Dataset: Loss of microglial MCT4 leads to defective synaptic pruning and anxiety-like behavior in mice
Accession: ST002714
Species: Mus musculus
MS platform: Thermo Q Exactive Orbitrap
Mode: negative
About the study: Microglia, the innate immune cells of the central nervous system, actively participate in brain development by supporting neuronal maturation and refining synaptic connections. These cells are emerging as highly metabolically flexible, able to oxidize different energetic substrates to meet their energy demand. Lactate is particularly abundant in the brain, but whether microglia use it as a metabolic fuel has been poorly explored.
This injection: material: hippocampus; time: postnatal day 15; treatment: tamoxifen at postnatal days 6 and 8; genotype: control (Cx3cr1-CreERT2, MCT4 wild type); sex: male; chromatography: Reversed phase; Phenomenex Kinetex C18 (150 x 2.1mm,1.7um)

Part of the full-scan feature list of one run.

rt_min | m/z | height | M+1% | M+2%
4.63 | 187.071 | 3.9e3 | - | -
4.63 | 317.922 | 3.9e3 | - | -
4.63 | 250.867 | 3.8e3 | - | -
4.63 | 114.037 | 3.7e3 | - | -
4.64 | 125.023 | 4.0e3 | - | -
4.64 | 318.847 | 3.9e3 | - | -
4.64 | 241.217 | 3.6e3 | - | -
4.65 | 153.021 | 4.2e3 | - | -
4.67 | 115.002 | 6.2e3 | - | -
4.68 | 95.023 | 5.6e4 | - | -
4.68 | 116.923 | 7.2e3 | - | -
4.68 | 176.928 | 4.2e3 | - | -
4.68 | 161.889 | 3.9e3 | - | -
4.68 | 165.040 | 3.8e3 | - | -
4.68 | 75.026 | 3.8e3 | - | -
4.68 | 136.039 | 3.7e3 | - | -
4.68 | 130.058 | 3.6e3 | - | -
4.69 | 135.030 | 1.0e4 | - | -
4.71 | 162.888 | 5.0e3 | - | -
4.72 | 99.018 | 9.6e4 | - | -
4.72 | 85.003 | 5.1e4 | - | -
4.72 | 118.031 | 3.6e3 | - | -
4.73 | 100.998 | 4.0e4 | - | -
4.74 | 91.029 | 7.3e4 | - | -
4.75 | 96.044 | 3.8e3 | - | -
4.77 | 83.026 | 4.2e3 | - | -
4.79 | 115.002 | 4.8e3 | - | -
4.79 | 191.056 | 3.6e3 | - | -
4.80 | 253.865 | 3.7e3 | - | -
4.81 | 100.998 | 5.2e4 | - | -
4.82 | 75.007 | 1.0e5 | - | -
4.82 | 95.979 | 1.0e5 | - | -
4.82 | 91.029 | 8.3e4 | - | -
4.82 | 131.035 | 5.3e3 | - | -
4.83 | 86.023 | 1.0e5 | - | -
4.83 | 99.018 | 9.1e4 | - | -
4.83 | 125.070 | 3.9e3 | - | -
4.84 | 115.002 | 5.0e3 | - | -
4.87 | 75.007 | 9.4e4 | - | -
4.87 | 84.989 | 8.9e4 | - | -
4.87 | 91.029 | 7.4e4 | - | -
4.88 | 149.034 | 3.9e3 | - | -
4.89 | 99.990 | 9.4e3 | - | -
4.91 | 115.050 | 1.0e5 | - | -
4.92 | 98.023 | 9.8e4 | - | -
4.92 | 99.018 | 9.1e4 | - | -
4.93 | 84.989 | 8.5e4 | - | -
4.97 | 91.029 | 7.2e4 | - | -
5.00 | 99.018 | 9.0e4 | - | -
